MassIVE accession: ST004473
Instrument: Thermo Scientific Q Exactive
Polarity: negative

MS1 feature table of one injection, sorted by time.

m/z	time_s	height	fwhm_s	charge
116.035	66	1.0e5	10	-
210.932	66	4.1e4	42	-
136.016	72	5.7e4	5	-
91.030	72	4.8e4	3	-
112.090	72	3.9e4	5	-
130.135	73	6.0e4	9	-
121.073	73	5.5e4	9	-
95.011	73	4.9e4	9	-
91.030	74	4.8e4	5	-
116.035	76	8.3e4	3	-
91.030	78	4.1e4	14	-
136.016	79	5.9e4	54	-
116.035	81	8.4e4	24	-
130.135	82	4.8e4	13	-
114.936	82	5.7e4	4	-
130.041	84	4.0e4	9	-
121.072	91	5.6e4	7	-
165.078	92	5.1e4	11	-
91.030	93	4.1e4	3	-
120.987	94	5.6e4	17	-
114.936	96	3.9e4	23	-
116.035	104	5.2e4	38	-
120.987	105	4.7e4	14	-
119.035	108	1.0e5	47	-
121.072	111	5.3e4	32	-
489.278	113	1.7e5	10	1
433.141	113	7.6e4	10	1
95.010	113	4.3e4	31	-
239.997	114	1.1e5	12	-
94.951	116	4.0e4	15	-
265.148	117	4.2e5	11	1
217.976	117	7.7e4	9	-
218.979	117	1.1e5	8	-
473.283	117	1.1e5	10	1
293.179	117	1.0e5	13	1
200.986	118	8.1e4	10	-
215.997	118	8.0e4	10	-
187.007	118	2.0e5	9	-
212.002	118	7.4e4	12	-
158.987	118	4.9e4	9	-
168.989	118	4.0e4	8	-
315.137	120	3.4e5	9	1
173.995	120	3.9e4	8	-
227.997	121	3.9e4	9	-
230.997	122	6.4e4	9	-
229.959	122	5.8e4	10	-
230.013	122	1.5e5	8	1
283.111	122	7.2e4	9	-
188.002	123	5.6e4	8	-
243.992	125	1.2e5	15	-
216.034	125	6.9e4	7	-
311.035	125	4.3e4	10	-
116.972	125	3.9e4	76	-
239.013	125	1.2e5	8	-
217.018	125	7.5e4	8	-
259.969	125	5.6e4	12	-
236.096	125	4.6e4	8	-
120.987	126	4.2e4	8	-
121.072	127	4.1e4	31	-
203.002	127	7.6e4	13	-
186.041	129	4.1e4	10	-
126.953	130	1.8e5	8	-
239.129	130	4.8e4	10	-
207.012	131	1.2e5	6	-
255.088	131	6.2e4	5	2
91.030	131	4.1e4	22	-
497.167	131	1.8e5	5	1
249.078	131	6.1e4	5	-
241.072	132	1.4e5	5	2
84.951	133	7.6e4	8	-
82.954	133	1.8e5	8	-
367.358	134	1.3e5	8	1
769.503	134	1.0e5	6	1
325.311	135	3.8e4	8	-
365.342	136	8.0e4	7	1
339.327	136	9.7e4	6	1
200.986	136	7.4e4	17	-
353.343	137	4.1e4	8	-
120.987	137	3.9e4	7	-
150.056	138	1.4e5	10	-
331.264	138	4.5e4	6	-
311.296	138	4.3e5	5	1
329.249	138	1.4e5	6	1
297.280	138	1.3e5	5	1
309.280	138	9.5e4	5	1
337.311	138	4.3e4	6	-
343.285	139	2.2e5	5	1
96.960	139	1.7e5	24	-
305.248	139	1.4e5	5	1
180.033	139	8.1e4	5	-
451.151	139	7.1e4	6	-
95.952	139	4.4e4	8	-
333.001	139	3.8e4	6	-
269.140	139	1.2e5	7	1
168.066	139	1.2e5	8	-
379.252	139	9.1e4	5	-
567.536	139	8.9e4	4	1
307.264	139	7.7e4	7	-
124.984	139	7.6e4	15	-
143.991	140	9.9e4	46	-
177.997	141	8.8e4	5	-
267.233	141	8.3e4	6	-
269.249	141	4.3e5	6	1
253.217	141	4.2e5	6	1
287.612	141	1.4e5	5	2
539.504	141	9.2e4	4	1
773.588	141	9.1e4	6	1
277.217	141	8.3e4	5	-
357.938	141	8.3e4	13	-
248.093	141	5.5e4	4	-
239.202	141	4.4e4	8	-
221.987	141	4.2e4	5	-
195.953	141	3.9e4	6	-
315.254	142	3.7e5	5	1
182.046	142	2.5e5	7	-
447.134	142	2.3e5	5	1
339.927	142	1.7e5	13	-
915.599	142	1.2e5	6	1
243.899	142	1.1e5	15	-
351.221	142	1.0e5	5	-
511.473	142	8.9e4	4	-
136.892	142	6.6e4	28	-
231.943	142	5.0e4	12	-
975.619	142	4.3e4	7	1
805.578	142	4.1e4	7	1
417.905	142	3.9e4	13	-
107.050	142	1.3e5	5	-
138.056	142	1.0e5	8	-
288.619	142	9.0e4	5	2
371.066	142	6.3e4	7	-
338.931	142	5.5e4	11	-
703.552	142	5.3e4	7	1
675.521	142	5.2e4	8	-
337.236	142	4.8e4	4	-
301.238	142	4.2e4	5	-
299.075	142	3.9e4	10	-
241.217	143	4.2e5	5	1
529.462	143	1.6e5	7	1
679.317	143	5.9e4	6	1
271.228	143	5.2e4	5	-
278.000	143	4.8e4	14	-
621.474	143	4.0e4	7	-
301.217	143	2.5e5	10	1
656.555	143	2.2e5	8	-
599.489	143	1.5e5	7	1
275.046	143	1.3e5	12	-
697.292	143	9.7e4	6	-
277.181	143	8.3e4	5	-
91.030	143	6.5e4	8	-
823.740	143	4.2e4	4	-
214.108	144	1.4e5	5	-
651.521	144	5.2e4	7	1
473.400	144	4.0e4	5	-
154.015	145	2.7e5	8	-
251.013	145	1.4e5	6	-
585.329	145	1.1e5	9	1
313.239	145	6.0e4	5	-
225.186	145	4.6e4	6	-
630.495	145	3.9e4	8	-
149.024	145	1.9e5	9	-
220.147	145	6.5e4	10	-
297.244	146	4.4e5	6	1
655.422	146	3.4e5	12	1
293.176	146	2.4e5	5	1
701.558	146	7.6e4	9	1
683.584	146	6.5e4	9	1
657.558	146	6.0e4	8	-
94.951	146	4.8e4	20	-
356.172	146	4.3e4	4	-
233.155	146	3.8e5	10	1
127.004	146	8.3e4	4	-
253.123	146	6.6e4	7	-
166.040	146	5.4e4	11	-
715.443	146	5.2e4	8	1
444.249	146	4.1e4	7	-
87.003	146	3.8e4	34	-
125.024	147	6.2e4	2	-
221.067	147	4.1e4	4	-
706.636	148	5.6e4	4	-
265.181	149	8.6e4	4	-
200.174	149	6.9e4	9	-
269.212	150	4.0e5	5	1
188.951	150	2.1e5	4	-
221.082	150	1.7e5	6	-
190.949	150	1.4e5	6	-
296.617	150	9.4e4	7	-
305.024	150	8.6e4	7	-
110.025	150	7.0e4	22	-
390.240	150	6.7e4	5	-
242.176	150	6.3e4	5	-
718.417	150	4.3e4	7	-
247.170	150	4.1e4	4	-
164.035	150	1.7e5	4	-
343.171	150	1.0e5	5	-
119.947	150	1.0e5	7	-
396.348	150	8.7e4	6	-
101.981	150	8.6e4	6	-
136.991	150	8.1e4	8	-
122.025	150	6.3e4	11	-
120.045	150	6.0e4	5	-
